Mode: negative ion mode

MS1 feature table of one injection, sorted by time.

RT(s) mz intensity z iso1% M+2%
946 215.857 1.1e1 - - -
947 274.794 3.5e1 - - -
947 1147.872 2.7e1 - - -
947 102.934 1.9e1 - - -
947 145.926 1.5e1 - - -
948 174.867 2.8e1 - - -
948 267.789 1.0e1 - - -
948 1119.844 6.4e1 - - -
948 216.854 6.3e1 - - -
948 683.503 5.8e1 - - -
948 509.345 2.1e1 - - -
948 709.469 2.0e1 - - -
949 697.511 4.6e1 - - -
949 572.436 2.6e1 - - -
949 255.237 2.4e1 - - -
949 615.399 1.5e1 - - -
949 126.935 1.4e1 - - -
949 357.167 6.3e1 - - -
949 446.172 2.0e1 - - -
949 872.660 1.5e1 - - -
949 299.263 1.2e1 - - -
950 451.342 7.2e1 - - -
950 403.172 2.7e1 - - -
950 381.291 2.6e1 - - -
950 102.938 2.6e1 - - -
950 429.095 2.6e1 - - -
950 427.173 2.3e1 - - -
950 384.167 2.2e1 - - -
950 573.441 1.8e1 - - -
950 765.598 1.6e1 - - -
950 395.268 5.7e1 - - -
950 184.868 5.0e1 - - -
950 685.492 5.0e1 - - -
950 201.860 4.8e1 - - -
950 713.193 2.8e1 - - -
950 887.675 1.5e1 - - -
950 358.165 1.5e1 - - -
950 276.792 1.4e1 - - -
951 613.403 4.8e1 - - -
951 201.864 4.4e1 - - -
951 833.505 3.2e1 - - -
951 118.933 3.2e1 - - -
951 925.235 2.7e1 - - -
951 359.163 2.6e1 - - -
951 1121.877 2.5e1 - - -
951 176.863 1.4e1 - - -
951 1107.879 3.9e1 - - -
952 325.185 2.4e1 - - -
952 691.528 1.7e1 - - -
952 915.687 2.8e1 1 71 -
952 985.817 1.3e1 - - -
953 1119.863 7.3e1 - - -
953 1133.846 4.4e1 - - -
953 467.338 2.4e1 - - -
953 396.259 1.3e1 - - -
954 274.795 3.5e1 - - -
954 763.568 3.0e1 - - -
954 283.788 3.0e1 - - -
954 185.866 1.5e1 - - -
954 423.326 1.5e1 - - -
954 160.921 1.1e1 - - -
954 437.351 2.9e1 - - -
954 299.778 1.9e1 - - -
954 126.928 1.2e1 - - -
954 1077.787 1.0e1 - - -
955 697.495 4.9e1 - - -
955 1134.854 2.7e1 1 95 -
955 714.178 1.2e1 - - -
955 999.833 1.2e1 - - -
955 1120.851 6.9e1 1 53 -
955 293.186 3.3e1 - - -
955 965.809 3.0e1 - - -
955 979.775 2.5e1 - - -
955 222.844 1.9e1 - - -
956 466.346 2.7e1 - - -
956 1050.812 1.4e1 - - -
956 1147.869 3.3e1 - - -
956 1091.861 3.0e1 - - -
956 102.940 2.8e1 - - -
956 486.307 2.0e1 - - -
956 145.925 1.3e1 - - -
957 684.512 3.5e1 - - -
957 216.857 5.7e1 - - -
957 1103.850 1.2e1 - - -
958 102.935 2.6e1 - - -
958 715.533 1.8e1 - - -
958 1107.869 5.3e1 - - -
958 184.870 4.9e1 - - -
958 1149.873 2.1e1 - - -
959 683.500 6.3e1 - - -
959 805.620 4.4e1 - - -
959 113.929 6.8e1 - - -
959 499.373 1.8e1 - - -
960 685.495 4.2e1 - - -
960 197.865 2.1e1 - - -
960 201.864 5.0e1 - - -
960 667.508 2.9e1 - - -
960 283.789 2.7e1 - - -
960 145.930 1.4e1 - - -
960 919.682 1.2e1 - - -
960 714.190 1.0e1 - - -
961 184.868 5.3e1 - - -
961 965.810 3.3e1 - - -
962 452.340 3.7e1 - - -
962 915.681 3.2e1 - - -
962 325.185 2.0e1 - - -
962 691.544 2.0e1 - - -
963 713.190 3.0e1 - - -
963 759.600 2.2e1 - - -
963 495.338 1.5e1 - - -
963 272.795 1.9e1 - - -
963 637.168 1.4e1 - - -
963 1141.848 1.1e1 - - -
964 467.333 3.9e1 - - -
964 1034.781 2.8e1 - - -
964 1137.838 2.0e1 - - -
964 710.498 1.1e1 - - -
964 521.331 5.4e1 - - -
964 572.434 4.4e1 - - -
964 1147.864 4.1e1 - - -
964 807.633 3.0e1 1 36 -
964 929.688 1.3e1 - - -
965 134.898 3.9e1 - - -
965 925.250 2.9e1 - - -
965 263.165 2.2e1 - - -
965 1131.845 1.4e1 - - -
965 966.796 3.4e1 - - -
965 686.485 2.3e1 - - -
965 713.481 1.6e1 - - -
965 760.645 1.1e1 - - -
966 685.505 4.6e1 - - -
966 1195.869 2.6e1 - - -
966 1136.840 1.8e1 - - -
966 160.917 1.1e1 - - -
966 424.381 5.1e1 - - -
966 669.520 3.5e1 - - -
966 1077.783 1.8e1 - - -
966 374.723 1.4e1 - - -
966 438.360 1.2e1 - - -
967 997.807 2.1e1 - - -
967 197.860 1.7e1 - - -
967 832.639 1.1e1 - - -
967 125.932 5.0e1 - - -
967 1148.899 2.9e1 - - -
968 763.563 2.9e1 - - -
968 917.687 2.9e1 - - -
968 641.437 2.8e1 - - -
968 902.690 2.5e1 - - -
968 761.478 1.4e1 - - -
969 423.267 3.7e1 - - -
969 202.863 1.9e1 - - -
969 185.865 1.3e1 - - -
969 201.859 5.4e1 - - -
969 966.803 2.6e1 - - -
969 198.867 2.4e1 - - -
969 807.631 1.7e1 - - -
970 452.353 3.2e1 - - -
970 725.525 1.7e1 - - -
970 1001.268 8.0e0 - - -
971 485.295 4.3e1 - - -
971 882.726 1.6e1 - - -
972 201.863 5.4e1 - - -
972 437.350 4.2e1 - - -
972 114.937 3.5e1 - - -
972 1049.808 2.2e1 - - -
972 1047.789 1.2e1 - - -
972 529.288 2.9e1 - - -
972 263.170 2.1e1 - - -
973 925.240 3.0e1 - - -
973 381.282 2.2e1 - - -
973 759.629 1.8e1 - - -
973 141.931 1.2e1 - - -
974 697.504 4.6e1 - - -
974 1049.783 2.7e1 1 52 -
974 325.189 2.5e1 - - -
974 899.674 1.9e1 - - -
974 1136.844 2.0e1 - - -
974 1195.865 2.0e1 - - -
974 846.605 1.5e1 - - -
974 1127.853 1.4e1 - - -
974 1047.762 1.2e1 - - -
975 916.682 2.3e1 - - -
975 185.868 1.9e1 - - -
975 951.767 1.5e1 - - -
975 102.949 1.5e1 - - -
975 1079.802 1.3e1 - - -
975 1157.841 1.1e1 - - -
975 101.935 7.0e1 - - -
975 1121.858 5.8e1 - - -
975 409.279 3.8e1 - - -
975 902.701 3.6e1 - - -
975 1063.819 1.5e1 - - -
975 183.863 1.4e1 - - -
975 1175.806 1.3e1 - - -
976 134.897 3.7e1 - - -
976 887.676 3.3e1 - - -
976 925.221 2.4e1 - - -
976 669.498 3.5e1 - - -
976 283.789 2.8e1 - - -
976 759.612 2.7e1 - - -
